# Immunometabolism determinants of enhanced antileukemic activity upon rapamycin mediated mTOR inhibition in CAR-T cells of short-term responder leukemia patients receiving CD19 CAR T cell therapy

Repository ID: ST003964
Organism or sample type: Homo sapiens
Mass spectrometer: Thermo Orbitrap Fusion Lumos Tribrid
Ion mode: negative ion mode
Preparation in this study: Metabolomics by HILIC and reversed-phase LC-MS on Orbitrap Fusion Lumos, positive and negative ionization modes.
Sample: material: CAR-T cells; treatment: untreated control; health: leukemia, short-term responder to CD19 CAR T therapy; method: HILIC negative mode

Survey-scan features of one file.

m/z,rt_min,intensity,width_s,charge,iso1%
165.0594,9.69,4.2e4,5,-,-
250.0526,9.71,2.1e5,11,1,11
156.9124,9.71,4.7e5,8,-,-
329.0813,9.71,1.5e5,13,-,-
212.9648,9.71,4.5e4,12,-,-
114.9206,9.72,5.5e4,5,-,-
130.0874,9.73,4.5e5,7,1,7
123.9021,9.73,2.4e5,10,-,-
98.0248,9.74,3.0e5,8,-,-
405.0672,9.74,5.3e4,11,-,-
100.0041,9.75,6.1e4,52,-,-
325.0889,9.76,1.3e5,10,1,12
298.0699,9.76,6.1e4,11,-,-
235.9536,9.78,4.2e5,37,-,-
96.9763,9.78,2.6e5,22,-,-
232.9789,9.78,1.5e5,12,-,-
218.0063,9.78,5.9e4,11,-,-
219.9776,9.78,4.6e4,9,-,-
282.0844,9.79,1.2e5,4,-,-
144.9235,9.79,7.1e4,17,-,-
119.0170,9.80,4.9e5,17,-,-
196.9020,9.80,9.2e4,14,-,-
158.9932,9.80,5.4e4,19,-,-
198.8973,9.80,4.6e4,14,-,-
299.0061,9.81,8.9e4,7,-,-
325.0243,9.81,5.0e4,5,-,-
286.9508,9.81,4.8e4,11,-,-
116.9341,9.81,4.4e4,6,-,-
116.0100,9.82,2.0e5,10,-,-
234.9758,9.82,1.8e5,13,-,-
256.9610,9.82,1.4e5,7,-,-
201.0255,9.82,1.2e5,12,-,-
173.9575,9.82,1.1e5,14,1,16
236.9712,9.82,6.8e4,13,-,-
349.0688,9.82,6.6e4,5,-,-
352.0433,9.82,5.5e4,6,-,-
270.9260,9.82,5.4e4,7,-,-
276.9427,9.82,4.1e4,6,-,-
154.9475,9.82,2.2e5,14,-,-
254.9609,9.82,1.6e5,8,-,-
223.0201,9.82,6.3e4,7,-,-
156.9909,9.83,4.2e5,7,-,-
96.9763,9.83,2.6e5,4,-,-
116.9725,9.83,1.5e5,46,-,-
98.9720,9.84,5.0e5,12,-,-
196.9943,9.84,3.4e5,10,-,-
127.0013,9.84,1.4e5,12,-,-
143.9915,9.84,1.1e5,8,-,-
198.9905,9.84,4.6e4,10,-,-
263.0520,9.85,1.6e5,3,1,8
162.9399,9.85,1.4e5,2,-,-
270.9350,9.85,5.9e4,3,-,-
159.9653,9.86,2.3e5,3,-,-
132.9465,9.86,1.8e5,2,-,-
87.0200,9.86,1.8e5,16,-,-
328.9006,9.86,7.7e4,2,-,-
281.1077,9.86,7.2e4,2,-,-
134.9436,9.86,5.1e4,2,-,-
114.9206,9.86,4.9e4,8,-,-
330.8995,9.86,4.2e4,2,-,-
263.0972,9.87,2.7e5,3,1,11
221.0307,9.87,2.5e5,2,-,-
134.0473,9.87,1.1e5,10,-,-
273.9787,9.87,6.1e4,2,-,-
130.9308,9.87,5.9e4,3,-,-
244.0827,9.87,5.3e4,2,-,-
147.0676,9.87,4.2e4,3,-,-
144.9733,9.88,1.9e5,2,-,-
130.9312,9.89,1.6e5,4,-,-
157.0050,9.89,1.0e5,5,-,-
132.9295,9.89,6.4e4,6,-,-
146.9261,9.90,4.9e4,5,-,-
534.8838,9.91,1.5e5,5,1,9
632.8613,9.91,7.7e4,6,1,19
280.9656,9.91,5.2e4,7,-,-
97.9773,9.91,4.2e4,5,-,-
646.8772,9.92,3.4e5,5,1,16
436.9065,9.92,3.2e5,5,1,10
240.9523,9.92,1.9e5,4,-,-
744.8546,9.92,1.1e5,5,1,18
128.9596,9.92,1.1e5,4,-,-
394.2519,9.92,7.9e4,5,-,-
356.9414,9.92,6.9e4,4,-,-
210.9626,9.92,6.5e4,7,-,-
454.9191,9.92,6.3e4,5,-,-
171.0066,9.92,5.3e4,5,-,-
139.9757,9.92,4.3e4,5,-,-
73.0295,9.93,3.8e5,31,-,-
228.0644,9.94,5.8e4,8,-,-
87.0088,9.97,2.5e5,7,1,5
130.0874,9.97,2.2e5,6,-,-
273.9786,9.97,5.8e4,4,-,-
119.0170,9.98,4.9e5,16,-,-
221.0307,9.98,3.3e5,3,-,-
223.0282,9.98,9.1e4,10,-,-
114.9363,9.98,6.4e4,29,-,-
532.9252,9.98,6.0e4,7,-,-
156.9124,9.98,4.2e5,22,-,-
101.0245,9.98,3.3e5,11,1,5
159.9653,9.98,2.3e5,7,-,-
87.0200,9.98,1.8e5,14,-,-
112.9226,9.98,1.6e5,46,-,-
114.9205,9.98,5.3e4,18,-,-
336.9711,9.99,1.8e5,15,1,9
434.9482,10.00,1.4e5,8,1,11
238.9940,10.00,9.2e4,21,-,-
162.9399,10.01,1.9e5,9,-,-
466.8891,10.01,4.1e4,7,-,-
125.9000,10.03,6.8e4,27,1,14
181.0718,10.04,2.8e5,15,1,7
123.9021,10.04,1.5e5,28,-,-
314.9803,10.04,6.7e4,25,-,-
270.9350,10.05,8.5e4,23,-,-
368.9121,10.05,4.7e4,12,-,-
418.9742,10.05,4.1e4,9,-,-
160.0615,10.08,4.5e4,8,-,-
236.9528,10.08,4.2e5,14,-,-
330.9015,10.08,4.6e4,23,-,-
252.9784,10.09,4.3e4,22,-,-
116.0353,10.10,1.3e5,7,-,-
115.0401,10.11,1.8e5,9,-,-
113.9890,10.11,7.3e4,28,-,-
132.9235,10.11,4.4e4,17,-,-
75.0089,10.12,5.0e5,3,-,-
115.9207,10.12,6.3e4,17,-,-
144.9235,10.12,5.3e4,17,-,-
158.9391,10.13,4.9e5,26,1,2
102.0098,10.13,2.1e5,2,-,-
93.0094,10.13,1.1e5,2,-,-
250.9816,10.13,1.0e5,22,-,-
177.0339,10.13,7.7e4,6,-,-
196.9019,10.13,7.6e4,22,-,-
159.9392,10.13,6.4e4,25,-,-
100.9336,10.14,1.2e5,17,-,-
116.0100,10.14,8.5e4,25,-,-
99.9258,10.14,6.7e4,25,-,-
119.9470,10.15,8.0e4,22,-,-
217.0483,10.16,1.2e5,12,-,-
157.0870,10.16,7.4e4,30,-,-
334.9385,10.16,5.5e4,20,-,-
235.0758,10.16,4.4e4,20,-,-
219.0454,10.16,4.2e4,13,-,-
244.0674,10.17,5.5e4,11,-,-
198.8972,10.17,4.1e4,21,-,-
75.0089,10.18,5.1e5,3,-,-
260.0710,10.18,8.2e4,19,-,-
115.0037,10.18,1.1e5,26,-,-
218.0604,10.18,4.2e4,5,-,-
194.9059,10.19,4.9e5,22,-,-
155.0018,10.19,4.7e5,15,-,-
96.9763,10.19,3.0e5,14,-,-
272.8832,10.19,1.3e5,20,-,-
195.9058,10.19,7.3e4,22,-,-
278.0005,10.20,1.4e5,22,-,-
349.0479,10.23,8.7e4,12,-,-
117.9287,10.24,2.0e5,23,1,8
292.9459,10.24,1.1e5,23,-,-
114.9341,10.24,9.8e4,23,-,-
233.9243,10.24,9.3e4,23,-,-
197.9938,10.24,5.0e4,25,-,-
208.9346,10.25,4.5e5,20,-,-
288.9088,10.25,8.1e4,18,-,-
191.0198,10.25,5.1e4,18,-,-
96.9763,10.26,3.2e5,4,-,-
210.9314,10.26,2.0e5,20,-,-
256.9610,10.26,1.9e5,22,-,-
333.0739,10.26,1.7e5,13,-,-
314.9290,10.26,1.3e5,21,-,-
234.9211,10.26,1.0e5,22,-,-
129.0306,10.27,2.5e5,5,-,-
86.0248,10.27,1.2e5,5,-,-
221.0601,10.27,7.9e4,9,-,-
214.0081,10.27,5.6e4,5,-,-
209.9341,10.28,5.1e4,19,-,-
336.0484,10.28,4.8e4,11,-,-
235.9536,10.28,3.9e5,18,-,-
154.9474,10.28,3.2e5,25,-,-
286.9120,10.28,1.6e5,19,-,-
96.9697,10.28,1.5e5,23,-,-
237.9498,10.28,1.2e5,19,-,-
310.9021,10.28,1.1e5,17,-,-
236.9713,10.28,8.2e4,24,-,-
78.9591,10.28,7.5e4,21,-,-
270.9260,10.28,6.3e4,18,-,-
278.9978,10.28,5.7e4,20,-,-
114.0197,10.28,5.0e4,29,-,-
315.9277,10.28,4.9e4,18,-,-
257.0155,10.28,4.4e4,25,-,-
313.9310,10.29,1.7e5,17,-,-
173.9575,10.29,1.7e5,23,-,-
292.8915,10.29,1.2e5,20,-,-
132.8679,10.29,5.7e4,27,-,-
118.9269,10.29,5.0e4,23,-,-
234.9758,10.30,2.4e5,25,-,-
269.0813,10.30,1.2e5,8,1,11
214.9685,10.30,4.8e4,22,-,-
201.0255,10.31,1.6e5,24,-,-
218.0064,10.31,7.5e4,25,-,-
99.0088,10.31,5.3e4,21,-,-
156.9123,10.32,4.0e5,42,-,-
115.0401,10.32,1.9e5,19,-,-
248.9734,10.32,7.0e4,30,-,-
114.9206,10.32,5.4e4,9,-,-
211.0758,10.32,4.5e4,12,-,-
126.0196,10.33,2.9e5,2,-,-
232.9789,10.33,2.8e5,22,-,-
151.0708,10.33,1.3e5,108,-,-
100.0041,10.33,5.1e4,28,-,-
219.9775,10.33,4.5e4,21,-,-
103.0401,10.34,8.8e4,31,-,-
99.9715,10.34,4.4e4,25,-,-
144.0302,10.35,3.1e5,5,1,6
195.0448,10.35,5.5e4,17,-,-
229.0078,10.35,4.1e4,5,-,-
101.0244,10.36,2.3e5,16,-,-
176.9495,10.36,7.1e4,25,-,-
82.0298,10.36,6.7e4,5,-,-
239.9451,10.36,6.1e4,18,-,-
226.0334,10.36,4.8e4,5,-,-
254.9610,10.37,2.4e5,19,-,-
268.0676,10.37,4.3e4,5,-,-
274.0867,10.37,3.5e5,5,1,11
165.0193,10.37,2.0e5,11,1,11
276.9427,10.37,5.6e4,9,-,-
114.9205,10.37,5.1e4,3,-,-
336.9642,10.37,4.6e4,9,-,-
88.0040,10.38,2.6e5,7,-,-
121.0295,10.38,1.9e5,31,-,-
299.0061,10.38,1.3e5,20,-,-
99.0088,10.38,6.5e4,6,-,-
101.0244,10.39,3.1e5,2,-,-
282.1111,10.39,1.7e5,3,-,-
103.0037,10.39,1.2e5,9,-,-
72.9931,10.39,1.2e5,27,-,-
121.0444,10.39,8.1e4,33,-,-
145.0506,10.40,3.9e5,2,-,-
170.0071,10.40,1.9e5,7,-,-
131.0350,10.40,1.7e5,10,-,-
285.9998,10.40,1.7e5,3,-,-
222.0989,10.40,1.4e5,3,-,-
290.9689,10.40,1.1e5,3,-,-
159.0663,10.40,1.0e5,7,-,-
364.1143,10.40,7.7e4,3,-,-
209.0795,10.40,7.6e4,3,-,-
237.0915,10.40,7.5e4,14,-,-
173.0819,10.40,6.7e4,3,-,-
128.0353,10.40,6.4e4,8,-,-
358.9462,10.40,6.0e4,4,-,-
325.1844,10.40,5.7e4,23,-,-
311.1688,10.40,5.4e4,23,-,-
252.0102,10.40,5.4e4,4,-,-
309.1709,10.40,5.3e4,25,-,-
178.9727,10.40,5.2e4,18,-,-
446.1175,10.40,4.6e4,2,-,-
341.9662,10.40,4.4e4,3,-,-
245.1030,10.40,4.4e4,5,-,-
231.0874,10.40,4.3e4,3,-,-
231.1239,10.40,4.3e4,2,-,-
130.0509,10.40,4.2e4,6,-,-
96.9763,10.41,5.0e5,9,-,-
87.0088,10.41,3.8e5,15,-,-
156.9973,10.41,3.6e5,14,-,-
174.9540,10.41,3.0e5,26,-,-
293.1759,10.41,2.8e5,29,1,20
353.1024,10.41,2.7e5,2,-,-
171.0663,10.41,1.5e5,4,-,-
129.0558,10.41,1.5e5,46,-,-
320.9971,10.41,9.5e4,6,-,-
386.1051,10.41,8.7e4,2,-,-
198.9904,10.41,7.9e4,27,-,-
293.0811,10.41,7.6e4,2,-,-
298.0865,10.41,7.0e4,3,-,-
220.1097,10.41,6.8e4,3,-,-
131.0714,10.41,6.7e4,32,-,-
222.1055,10.41,6.6e4,2,-,-
334.0134,10.41,6.5e4,2,-,-
117.0557,10.41,5.9e4,103,-,-
114.9204,10.41,5.2e4,2,-,-
293.0491,10.41,5.1e4,7,-,-
113.0244,10.42,4.2e5,4,-,-
123.1157,10.42,3.0e5,4,-,-
143.0348,10.42,2.7e5,5,-,-
245.9837,10.42,1.5e5,3,-,-
273.9786,10.42,1.2e5,2,-,-
116.0717,10.42,9.5e4,4,-,-
403.0000,10.42,7.4e4,3,-,-
76.9700,10.42,6.1e4,27,-,-
345.0156,10.42,5.3e4,3,-,-
129.0194,10.42,5.2e4,24,-,-
125.1190,10.42,4.5e4,3,-,-
101.0245,10.43,4.1e5,4,1,5
209.0994,10.43,3.8e5,3,-,-
192.1094,10.43,2.4e5,3,-,-
161.0455,10.43,2.1e5,6,-,-
244.1462,10.43,2.1e5,3,-,-
250.0868,10.43,2.0e5,6,-,-
262.1567,10.43,1.9e5,3,-,-
71.0138,10.43,1.7e5,7,-,-
435.2393,10.43,1.3e5,2,-,-
120.0166,10.43,6.6e4,3,-,-
180.0415,10.43,4.5e4,3,-,-
137.0277,10.43,4.3e4,2,-,-
390.0007,10.43,4.1e4,2,-,-
616.1412,10.44,3.7e5,3,1,19
780.1477,10.44,1.3e5,3,-,-
205.1187,10.44,9.8e4,3,-,-
239.0596,10.44,9.0e4,5,-,-
321.0804,10.44,8.7e4,2,-,-
201.0201,10.44,7.9e4,2,-,-
75.0088,10.45,4.7e5,8,-,-
73.0295,10.45,4.1e5,3,-,-
698.1440,10.45,2.5e5,3,-,-
239.0773,10.45,2.2e5,5,-,-
352.2129,10.45,6.5e4,2,-,-
120.0384,10.45,5.4e4,7,-,-
180.0377,10.45,5.3e4,3,-,-
239.0706,10.46,6.5e4,2,-,-
116.9725,10.47,3.7e5,5,-,-
140.7868,10.47,1.8e5,7,-,-
239.9701,10.47,8.9e4,33,-,-
155.0326,10.48,3.9e5,6,-,-
82.0033,10.48,2.8e5,5,-,-
358.9948,10.48,2.1e5,5,-,-
171.0276,10.48,1.9e5,6,-,-
362.9823,10.48,1.4e5,5,-,-
127.9965,10.49,3.0e5,6,-,-
76.2557,10.49,2.9e5,5,-,-
96.7564,10.49,2.8e5,4,-,-
70.3379,10.49,2.7e5,3,-,-
319.0384,10.49,2.0e5,4,-,-
157.0119,10.49,1.9e5,6,-,-
276.9917,10.49,1.8e5,6,-,-
783.0261,10.49,1.7e5,4,-,-
280.9787,10.49,1.7e5,6,-,-
96.7584,10.49,1.6e5,4,-,-
401.0413,10.49,1.5e5,4,-,-
117.2574,10.49,1.3e5,4,-,-
70.3391,10.49,1.2e5,4,-,-
79.4497,10.49,1.1e5,3,-,-
691.1989,10.49,9.1e4,2,-,-
403.0218,10.49,7.3e4,6,-,-
701.0237,10.50,4.4e5,5,1,29
76.2571,10.50,2.4e5,5,-,-
141.2477,10.50,2.2e5,5,-,-
473.3306,10.50,1.5e5,9,-,-
118.9696,10.50,1.2e5,6,-,-
99.0063,10.51,1.2e5,8,-,-
117.2596,10.51,1.1e5,4,-,-
97.0267,10.51,1.0e5,6,-,-
756.0387,10.51,9.1e4,3,-,-
87.0088,10.52,4.8e5,6,-,-
305.0552,10.52,2.8e5,5,-,-
142.8325,10.52,2.0e5,7,-,-
139.2343,10.52,2.0e5,5,-,-
144.0241,10.52,1.9e5,5,-,-
386.9719,10.52,1.3e5,5,-,-
94.9807,10.53,2.4e5,28,-,-
232.9246,10.53,1.6e5,3,-,-
264.9917,10.53,8.9e4,15,-,-
616.0269,10.55,4.0e5,4,1,18
698.0301,10.55,2.3e5,3,-,-
780.0334,10.55,1.3e5,2,-,-
239.0596,10.55,1.2e5,10,-,-
102.0098,10.55,7.6e4,2,-,-
222.0552,10.55,6.5e4,4,-,-
194.9887,10.56,2.8e5,11,-,-
323.0444,10.56,2.2e5,5,-,-
280.9975,10.56,1.6e5,7,-,-
201.0199,10.56,1.3e5,6,-,-
128.0351,10.56,1.2e5,2,-,-
303.0340,10.56,1.2e5,2,-,-
235.1213,10.56,8.0e4,4,-,-
76.9700,10.56,7.3e4,9,-,-
356.0009,10.56,7.3e4,3,-,-
352.2130,10.56,6.5e4,4,-,-
438.0045,10.56,4.9e4,4,-,-
266.0815,10.57,3.0e5,6,-,-
435.0102,10.57,2.7e5,3,1,9
125.0067,10.57,2.1e5,4,-,-
517.0136,10.57,1.9e5,3,-,-
353.0073,10.57,1.8e5,3,-,-
222.0302,10.57,1.6e5,6,-,-
191.9949,10.57,1.6e5,4,-,-
599.0173,10.57,1.3e5,3,-,-
125.0044,10.57,9.9e4,4,-,-
681.0202,10.57,8.8e4,3,-,-
81.9531,10.57,7.7e4,4,-,-
120.0167,10.57,7.3e4,9,-,-
259.9820,10.57,6.3e4,4,-,-
130.9310,10.57,4.4e4,3,-,-
99.0452,10.57,4.1e4,7,-,-
110.0247,10.58,1.6e5,4,-,-
500.0044,10.58,7.0e4,2,-,-
382.0667,10.58,6.7e4,3,-,-
249.0221,10.58,5.3e4,2,-,-
582.0076,10.58,4.6e4,2,-,-
111.9473,10.58,4.1e4,4,-,-
146.9658,10.59,4.0e5,2,-,-
115.0401,10.59,1.5e5,14,-,-
178.9838,10.60,7.3e4,7,-,-
